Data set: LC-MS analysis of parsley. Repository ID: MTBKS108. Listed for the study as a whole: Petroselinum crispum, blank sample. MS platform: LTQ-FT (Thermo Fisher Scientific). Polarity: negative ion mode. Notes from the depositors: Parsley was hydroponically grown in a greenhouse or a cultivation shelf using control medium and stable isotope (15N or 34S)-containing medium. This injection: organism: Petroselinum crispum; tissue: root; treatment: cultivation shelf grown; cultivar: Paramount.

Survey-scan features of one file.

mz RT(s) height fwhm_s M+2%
614.2137 575 1.3e4 15 -
591.9009 579 1.6e4 38 -
274.9624 580 1.3e4 40 -
845.3618 582 3.0e4 40 -
843.3632 582 1.3e4 38 -
502.4192 583 2.2e4 26 -
772.3744 583 1.7e4 43 -
717.8817 583 1.3e4 44 -
788.8701 585 4.5e4 44 -
900.8534 585 2.0e4 41 -
646.3938 585 1.8e4 40 -
614.1873 585 1.8e4 16 -
1002.3363 585 1.7e4 43 -
1130.8156 585 1.5e4 23 -
552.7770 585 1.3e4 13 -
474.9225 586 5.9e4 54 -
846.3613 586 2.0e4 44 -
1074.8241 586 2.0e4 31 -
872.8572 586 1.6e4 38 -
787.8717 587 4.7e4 44 -
830.3646 587 2.6e4 44 -
760.3753 587 2.5e4 33 -
932.8461 587 1.5e4 40 -
600.9029 587 1.5e4 31 -
389.9376 589 4.8e4 54 -
958.8428 589 3.3e4 46 -
388.9440 589 2.4e4 52 -
602.4022 589 2.2e4 44 -
732.3786 589 2.2e4 34 -
957.8434 589 2.2e4 38 -
158.9782 589 2.2e4 52 -
946.8442 589 1.9e4 16 -
943.8458 589 1.7e4 37 -
545.9118 589 1.6e4 30 -
589.4036 589 1.5e4 34 -
505.9157 589 1.5e4 49 -
890.3531 589 1.3e4 24 -
675.3889 589 1.3e4 46 -
702.8836 590 4.6e4 46 -
773.8733 590 3.6e4 43 -
